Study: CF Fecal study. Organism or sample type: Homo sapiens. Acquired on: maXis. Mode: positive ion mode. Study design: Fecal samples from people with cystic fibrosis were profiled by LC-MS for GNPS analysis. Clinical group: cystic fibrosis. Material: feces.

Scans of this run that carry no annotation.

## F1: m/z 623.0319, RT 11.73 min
<x>168.0010 236.2390 237.2379 264.2679 265.2807 269.9381 331.9498 338.3352 351.9613 413.9694 415.9719 455.9894 457.9865 475.9959 540.0080 541.0052 558.0122 604.6000 605.6067 619.3731 619.4784 623.0333</x>
<I>13 46 14 45 14 16 12 16 12 18 20 19 13 19 49 18 32 47 24 14 12 100</I>

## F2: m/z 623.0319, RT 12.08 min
<x>157.1207 287.9421 331.9524 351.9604 413.9782 415.9696 475.9933 477.9951 540.0054 558.0157 619.4999 623.0279</x>
<I>17 21 43 25 20 18 25 23 41 54 18 100</I>

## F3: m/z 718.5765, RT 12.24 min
<x>121.1026 254.2426 254.2868 266.2852 267.2894 272.2602 273.2636 284.2930 285.2961 302.3157 412.3957 413.3887 418.3197 520.5090 538.5153 539.5225 540.5237 556.5280 557.5322 558.5345 559.4648 716.5334</x>
<I>6 6 5 16 8 8 5 21 6 5 6 7 6 10 44 6 7 100 33 11 4 5</I>

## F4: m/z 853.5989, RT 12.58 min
<x>314.2802 515.3152 515.3737 516.3254 851.5416 853.5996</x>
<I>9 20 5 11 12 100</I>

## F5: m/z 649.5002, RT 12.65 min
<x>279.2321 337.2744 578.5065 579.5170 589.4734 647.4219 649.5004</x>
<I>5 7 16 8 11 12 100</I>

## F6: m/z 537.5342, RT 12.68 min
<x>124.0873 254.2505 281.2936 282.2805 283.2824 284.2881 299.3055 316.2489 534.5533 537.5325</x>
<I>11 12 36 100 33 12 24 5 9 59</I>

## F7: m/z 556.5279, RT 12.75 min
<x>203.1319 240.2675 252.2705 253.2735 268.2623 270.2815 282.2765 521.5267 536.5076 538.5169 539.5209 554.4245 554.5128 556.5349</x>
<I>20 26 27 42 27 51 24 20 41 60 37 24 20 100</I>

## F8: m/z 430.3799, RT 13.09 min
<x>136.0872 137.0968 149.0952 163.1130 164.0825 165.0916 166.0947 177.0891 191.1047 205.1230 219.1399 303.2316 414.3011 430.3799</x>
<I>8 9 5 7 17 94 8 5 6 9 6 4 7 100</I>

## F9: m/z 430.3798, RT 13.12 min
<x>136.0889 137.0958 149.0951 164.0830 165.0907 166.0948 173.1318 191.1071 205.1234 430.3796</x>
<I>10 8 10 21 100 16 4 5 8 69</I>

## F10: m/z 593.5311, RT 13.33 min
<x>180.1077 262.2557 575.5688 590.4731 590.5656 591.4794 593.5279</x>
<I>7 8 9 45 7 24 100</I>

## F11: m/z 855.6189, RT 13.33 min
<x>331.2931 515.3224 516.3173 789.5770 851.5255 852.5433 855.6180</x>
<I>8 25 11 7 7 5 100</I>

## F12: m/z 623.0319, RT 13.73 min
<x>245.9381 254.9314 274.9366 287.9434 289.9450 291.9383 329.9583 393.9749 413.9804 455.9892 475.9867 477.9917 520.0129 540.0065 558.0186 623.0302</x>
<I>14 17 14 11 12 17 12 29 17 17 27 15 19 61 19 100</I>
